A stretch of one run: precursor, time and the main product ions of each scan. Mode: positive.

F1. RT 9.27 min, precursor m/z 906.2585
**HIGH (50-100%)** 906.255
**MID (15-50%)** 355.069 429.088
**LOW (0-15%)** 147.065 207.031 221.084 266.998 281.051 295.102 341.017 369.122 400.984 415.035 489.055 503.107 577.125 651.143 889.232 903.352

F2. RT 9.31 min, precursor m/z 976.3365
**HIGH (50-100%)** 976.326
**MID (15-50%)** 88.113
**LOW (0-15%)** 828.483 856.001 856.524 911.458 911.486 913.466 916.397 916.482 923.525 941.699

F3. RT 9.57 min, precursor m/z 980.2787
**HIGH (50-100%)** 980.276
**LOW (0-15%)** 147.065 207.032 221.084 281.051 295.103 341.018 355.070 369.122 415.037 429.089 503.107 963.253 963.732

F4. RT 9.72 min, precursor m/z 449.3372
**HIGH (50-100%)** 59.064 449.338
**LOW (0-15%)** 328.999

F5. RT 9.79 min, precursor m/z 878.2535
**HIGH (50-100%)** 878.254
**MID (15-50%)** 281.051 355.071 371.100 429.090 445.119
**LOW (0-15%)** 207.029 221.085 223.064 266.997 297.081 341.018 415.042 503.112 519.141 577.135

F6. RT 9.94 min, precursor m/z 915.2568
**HIGH (50-100%)** 915.263
**MID (15-50%)** 281.050 355.069 371.101 429.088 445.120
**LOW (0-15%)** 207.032 221.083 223.063 266.999 297.082 341.017 415.033 503.109 519.139

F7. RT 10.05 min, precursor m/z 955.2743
**HIGH (50-100%)** 955.270
**MID (15-50%)** 355.070 371.099
**LOW (0-15%)** 207.033 224.064 266.996 267.997 269.000 281.049 282.050 283.048 297.086 298.082 299.081 341.017 342.019 343.016 344.016 356.071 357.067 358.067 359.069 372.102 373.098 374.094 375.092 429.091 430.089 431.086 432.088 445.123 446.117 447.117 448.125 505.099 895.087

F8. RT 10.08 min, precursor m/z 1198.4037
**HIGH (50-100%)** 1198.395
**MID (15-50%)** 88.113
**LOW (0-15%)** 355.069 1120.609 1136.229 1138.126 1138.392 1138.632 1162.248 1168.142 1180.386

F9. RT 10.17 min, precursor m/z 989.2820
**HIGH (50-100%)** 989.282
**MID (15-50%)** 355.070 371.101 429.090 445.120
**LOW (0-15%)** 207.031 221.084 223.063 266.999 281.051 295.100 297.081 341.018 372.102 415.031 503.106 519.136 577.121 888.234 907.243

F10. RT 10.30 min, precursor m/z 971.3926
**HIGH (50-100%)** 971.393
**LOW (0-15%)** 88.113 593.273 594.250 621.294 622.294 635.347 636.353 736.993 762.529 774.542 792.547 792.584 822.609 845.543 846.549 864.563 876.593 888.615 894.638 906.366 906.643 908.380 909.798 911.050 911.223 911.302 911.393 911.527 911.567 911.740 933.411 933.428 935.464 936.687 968.298

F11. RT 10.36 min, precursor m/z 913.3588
**HIGH (50-100%)** 608.859 609.866 610.872 611.879
**MID (15-50%)** 612.885 613.891
**LOW (0-15%)** 607.853 614.894 910.389

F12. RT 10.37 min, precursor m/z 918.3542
**HIGH (50-100%)** 613.887 918.346
**MID (15-50%)** 612.882 614.896
**LOW (0-15%)** 611.901 615.519 615.894 915.405

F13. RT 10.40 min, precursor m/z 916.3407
**HIGH (50-100%)** 611.878 612.885 916.336
**MID (15-50%)** 613.891
**LOW (0-15%)** 610.873 614.896 913.395

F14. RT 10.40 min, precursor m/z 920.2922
**HIGH (50-100%)** 614.894 615.897
**MID (15-50%)** 613.891
**LOW (0-15%)** 612.881 616.901 917.393

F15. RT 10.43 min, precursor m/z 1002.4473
**HIGH (50-100%)** 1002.440
**MID (15-50%)** 102.129 920.286
**LOW (0-15%)** 100.112 101.109 103.088 103.131 613.887 917.264 917.310

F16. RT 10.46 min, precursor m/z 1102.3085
**HIGH (50-100%)** 1102.307
**MID (15-50%)** 371.101
**LOW (0-15%)** 207.031 221.083 223.062 266.998 281.050 282.051 283.049 297.082 341.017 342.019 343.014 355.069 356.070 357.067 358.068 372.102 373.099 374.099 415.035 429.089 430.088 431.086 432.087 445.119 446.119 447.118 448.116 503.106 504.109 505.105 519.138 520.139 521.140 1098.764

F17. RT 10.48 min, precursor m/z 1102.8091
**HIGH (50-100%)** 1102.807
**LOW (0-15%)** 223.064 267.000 281.051 282.052 283.047 297.082 341.018 342.018 343.015 355.070 356.070 357.067 358.068 371.101 372.102 373.099 374.097 429.088 430.087 431.086 432.085 445.119 446.118 447.118 448.118 503.108 504.105 505.102 519.136 520.140 935.562 1007.596 1021.612 1067.684 1085.696

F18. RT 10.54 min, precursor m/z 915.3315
**HIGH (50-100%)** 915.333
**MID (15-50%)** 610.872 611.878
**LOW (0-15%)** 609.867 612.884 613.893 614.895

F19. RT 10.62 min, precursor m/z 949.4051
**HIGH (50-100%)** 949.400
**MID (15-50%)** 612.885 644.941 645.947
**LOW (0-15%)** 611.877 613.890 614.897 643.936 646.952

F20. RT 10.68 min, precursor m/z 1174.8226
**HIGH (50-100%)** 1174.829
**MID (15-50%)** 371.100
**LOW (0-15%)** 221.084 223.064 266.998 281.050 282.055 297.082 341.019 342.014 355.070 356.070 372.104 429.087 430.087 445.121 446.120 503.110 504.113 519.139 520.140 979.547 1032.635 1091.847 1114.585 1114.637 1114.714 1114.816 1116.801 1120.783 1121.732 1121.871 1138.790 1139.707 1157.755 1171.072

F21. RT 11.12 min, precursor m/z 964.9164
**HIGH (50-100%)** 964.922
**LOW (0-15%)** 88.113 116.149 291.231 575.384 656.502 677.637 826.824 842.795 844.950 887.712 904.564 904.609 904.718 904.763 904.841 904.933 905.005 923.743 929.730 929.768 946.905 947.713 947.770 947.808

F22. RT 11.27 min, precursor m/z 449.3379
**HIGH (50-100%)** 59.063 449.339
**LOW (0-15%)** 88.113

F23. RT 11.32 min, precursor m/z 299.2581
**HIGH (50-100%)** 130.939 187.001
**MID (15-50%)** 243.064
**LOW (0-15%)** 57.074 59.065 69.071 81.071 83.086 88.113 95.085 96.951 97.104 102.128 133.102 135.003 147.117 153.013 156.102 180.978 198.111 217.045 217.082 217.109 238.939 239.023 245.225 246.229 255.021 263.238 264.239 281.048 281.210 281.247 282.173 282.249 282.280

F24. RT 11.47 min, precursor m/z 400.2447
**HIGH (50-100%)** 88.113 400.250
**LOW (0-15%)** 74.099 102.129 132.139 271.153 339.966 383.235 383.278

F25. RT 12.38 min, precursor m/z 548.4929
**HIGH (50-100%)** 419.352 475.413
**MID (15-50%)** 149.059 167.070 531.477
**LOW (0-15%)** 88.114 107.049 163.110 205.122 219.173 531.404

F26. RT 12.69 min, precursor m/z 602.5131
**HIGH (50-100%)** 602.516
**MID (15-50%)** 88.113
**LOW (0-15%)** 212.121

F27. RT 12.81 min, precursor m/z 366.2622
**HIGH (50-100%)** 88.114 279.093
**MID (15-50%)** 366.265
**LOW (0-15%)** 201.045 331.253 349.289

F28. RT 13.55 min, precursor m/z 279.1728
**HIGH (50-100%)** 98.976 149.023 158.996 159.032 201.046
**MID (15-50%)** 88.113 219.054
**LOW (0-15%)** 121.029 158.012 171.034 173.051 177.008 177.043 205.086 219.018 219.090 261.221

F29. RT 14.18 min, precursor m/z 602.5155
**HIGH (50-100%)** 602.515
**MID (15-50%)** 88.113
**LOW (0-15%)** 212.119

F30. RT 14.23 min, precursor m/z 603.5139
**HIGH (50-100%)** 603.522
**MID (15-50%)** 88.113
**LOW (0-15%)** 59.060 88.072 89.116 212.134 213.112 213.139 369.139 398.900 413.251 439.101 472.357 518.319 521.227 526.220 537.385 541.804 543.179 543.224 543.271 545.320 556.273 568.504 586.208 586.331

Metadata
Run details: run type: standard; material: standard lipid mix
Data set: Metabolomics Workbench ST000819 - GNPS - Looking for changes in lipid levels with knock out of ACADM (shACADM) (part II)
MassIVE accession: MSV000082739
